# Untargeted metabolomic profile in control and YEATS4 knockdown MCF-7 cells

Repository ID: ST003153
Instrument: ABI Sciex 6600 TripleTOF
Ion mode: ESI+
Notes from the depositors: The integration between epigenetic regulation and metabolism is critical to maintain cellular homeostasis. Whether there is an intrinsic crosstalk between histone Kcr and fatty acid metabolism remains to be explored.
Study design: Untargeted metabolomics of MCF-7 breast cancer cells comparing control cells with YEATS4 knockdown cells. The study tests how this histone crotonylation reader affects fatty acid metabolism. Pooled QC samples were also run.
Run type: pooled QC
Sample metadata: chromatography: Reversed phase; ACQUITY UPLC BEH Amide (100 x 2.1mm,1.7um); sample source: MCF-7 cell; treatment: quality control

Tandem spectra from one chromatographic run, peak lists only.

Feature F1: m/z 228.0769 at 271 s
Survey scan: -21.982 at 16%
strong (>30%): 228.0764 70.0656
medium (5-30%): 56.9684 98.9792 184.0511 126.0380 182.0679 183.0820 186.0317
weak (<5%): 57.9827 61.0091 67.9850 84.0368 100.9887 101.9357 111.9286 112.9255 120.0661

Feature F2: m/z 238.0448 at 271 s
strong (>30%): 73.0302 87.0484 110.0335 125.0696 152.9319 163.9421 174.0811 196.9208 56.0472 56.9695 67.9792 84.0188 85.0149 86.0612 89.0382 98.9806 106.9639 108.0597

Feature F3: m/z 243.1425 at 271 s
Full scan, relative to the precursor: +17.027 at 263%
strong (>30%): 98.9750 100.9746
medium (5-30%): 102.9713 47.9627 56.9578 58.8927 81.9970 84.0471 86.1029 97.0397 97.9931 99.9744 104.1139 119.0549 121.9195 122.9240 126.9785 132.9315

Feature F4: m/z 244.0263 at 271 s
strong (>30%): 101.0127 111.0086 82.9978 124.0266 112.0565 112.9255
medium (5-30%): 69.0693 86.0977 98.9764 158.9335 45.0194 56.9663 67.0519 72.0845 77.0374 80.9189 84.0471 96.9304

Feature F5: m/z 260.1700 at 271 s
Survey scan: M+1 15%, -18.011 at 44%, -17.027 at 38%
strong (>30%): 98.9778
medium (5-30%): 84.0458 86.0990 132.1064 83.0618
weak (<5%): 197.1359

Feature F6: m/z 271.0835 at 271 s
strong (>30%): 98.9792
medium (5-30%): 170.0550 153.0293 56.9653
weak (<5%): 230.0780 86.1003 124.0469

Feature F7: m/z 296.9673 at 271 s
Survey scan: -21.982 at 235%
strong (>30%): 98.9792 214.9608 196.9524 120.0876 153.0258
medium (5-30%): 86.1016 154.9389 170.0605 173.8031 188.0633 46.0645 48.9154 58.0566 60.9476 73.0278 77.9988 87.1100 87.9304

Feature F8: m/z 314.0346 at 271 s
strong (>30%): 214.9670
medium (5-30%): 86.0990 98.9750 104.1110 141.9811 172.9500 183.0496 184.0950 200.9805 60.9915 103.0383 124.9988 136.0657 139.0623 145.0841 162.0098 166.0379 174.9351

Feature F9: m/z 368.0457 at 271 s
strong (>30%): 286.0409 210.0583
medium (5-30%): 120.0784 236.9435 241.9736 252.0518 267.1122 59.0513 84.0033 86.0977 98.9722 101.0650 121.0892 130.9701 136.0690 154.9424 161.0828 172.0327

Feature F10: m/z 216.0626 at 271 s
strong (>30%): 70.0692 71.0715 98.9806
medium (5-30%): 86.0938 114.9582 67.9815 82.0556 134.0601 135.0529 142.9624 155.9359 166.1104 170.0806 173.0887 142.0581 144.8151 145.1569 146.1134

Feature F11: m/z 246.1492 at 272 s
strong (>30%): 85.0291 86.1003 72.0833 71.0691 87.0549 98.9806 113.0091 136.0641
medium (5-30%): 44.0524 50.9100 57.0533 60.0807 67.9839 102.9742 103.9663 105.9561 109.0422 123.0862

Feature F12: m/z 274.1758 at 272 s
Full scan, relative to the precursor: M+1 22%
strong (>30%): 214.1025 71.0478 83.0003 86.1003 98.9764 168.0960 60.0818 85.0291 215.0927
medium (5-30%): 84.0858 124.0579 153.0780 161.0846 208.0345 216.1039 43.0591 45.9482 47.9336
